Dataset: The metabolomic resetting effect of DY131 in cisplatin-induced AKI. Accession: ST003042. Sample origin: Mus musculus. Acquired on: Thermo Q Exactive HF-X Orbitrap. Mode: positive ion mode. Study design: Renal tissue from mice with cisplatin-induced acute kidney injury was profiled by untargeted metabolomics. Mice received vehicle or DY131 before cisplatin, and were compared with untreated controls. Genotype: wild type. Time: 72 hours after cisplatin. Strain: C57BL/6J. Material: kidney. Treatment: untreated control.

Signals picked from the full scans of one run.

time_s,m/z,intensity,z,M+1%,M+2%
470,315.1,4.6e4,-,-,-
470,209.2,4.2e4,-,-,-
470,200.1,3.8e4,-,-,-
470,228.2,3.8e4,-,-,-
470,369.1,3.7e4,-,-,-
470,478.1,2.9e4,-,-,-
470,589.0,2.8e4,-,-,-
470,296.2,2.7e4,-,-,-
471,302.2,2.8e4,-,-,-
471,214.1,1.3e4,-,-,-
471,179.1,1.1e4,-,-,-
472,277.1,1.2e5,-,-,-
472,313.0,4.3e4,-,-,-
472,212.2,4.0e4,-,-,-
472,280.1,3.1e4,-,-,-
473,284.1,3.2e5,-,-,-
473,302.1,1.5e5,-,-,-
473,207.1,9.3e4,-,-,-
473,370.1,3.9e4,-,-,-
473,696.1,2.3e4,-,-,-
473,267.1,2.0e4,-,-,-
473,338.0,1.5e4,-,-,-
474,223.1,3.1e5,-,-,-
474,661.1,9.9e4,1,16,-
474,304.2,5.9e4,-,-,-
474,181.2,2.9e4,-,-,-
474,441.0,2.0e4,-,-,-
474,323.2,1.8e4,-,-,-
474,245.1,1.4e4,-,-,-
475,205.1,2.1e5,-,-,-
475,288.3,1.9e5,-,-,-
475,486.1,9.8e4,-,-,-
475,663.1,7.4e4,-,-,-
475,281.0,7.1e4,-,-,-
475,229.1,6.1e4,-,-,-
475,176.0,5.9e4,-,-,-
475,213.1,3.3e4,-,-,-
475,317.0,2.4e4,-,-,-
475,373.9,2.2e4,-,-,-
475,270.1,1.6e4,-,-,-
